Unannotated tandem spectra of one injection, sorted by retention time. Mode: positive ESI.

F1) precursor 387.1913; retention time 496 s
dominant	385.260 385.203 371.228 341.203 301.959 133.105
major	384.079 380.241 348.986 340.149 312.331 213.148

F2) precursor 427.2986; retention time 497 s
dominant	427.303
minor	425.481 425.048 373.188 239.142 234.160 167.148 151.074 143.135 118.094 85.103
trace	408.417 369.805 365.182

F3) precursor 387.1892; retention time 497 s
dominant	385.256
major	385.362
minor	385.296 353.152 339.348 284.897 187.143 171.127 130.048 119.084 80.947

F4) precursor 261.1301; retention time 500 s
dominant	261.134
minor	231.028 204.185 177.159 162.060 160.972 103.060 90.974

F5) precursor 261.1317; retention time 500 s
dominant	261.131
minor	245.901 242.218 214.159 191.127 185.157 175.060 174.049

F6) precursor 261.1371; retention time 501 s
dominant	231.029 229.054 182.114 175.071 127.039

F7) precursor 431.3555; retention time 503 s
dominant	98.984
major	429.280
minor	429.420 429.158 414.291 371.297 320.303 315.272 225.167 207.102 190.884 167.072 166.089 151.077 146.166 135.121 116.996 113.134

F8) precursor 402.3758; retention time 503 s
dominant	402.373
minor	400.428 356.202 311.879 308.294 255.230 233.910 208.913 163.151 150.092 139.914 132.893 107.068

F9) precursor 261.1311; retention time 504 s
dominant	261.131
minor	256.161 244.179 197.108 192.063 163.111 127.114

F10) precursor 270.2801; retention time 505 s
dominant	270.281
minor	230.253 185.892 123.079 121.099

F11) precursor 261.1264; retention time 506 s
dominant	241.852 236.878 188.007 148.097 90.978
major	175.063

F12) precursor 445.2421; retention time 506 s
dominant	445.240 443.330
minor	443.271 398.240 385.215 341.192 301.061 298.673 289.270 279.187 225.041 218.995 217.123 191.043 163.157 152.154 149.131 107.971

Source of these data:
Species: Homo sapiens
Acquired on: maXis
Study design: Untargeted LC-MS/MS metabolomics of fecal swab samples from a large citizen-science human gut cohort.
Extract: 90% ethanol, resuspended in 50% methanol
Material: feces
Clinical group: unhealthy (not otherwise specified)
Project: AmericanGut3K dataset
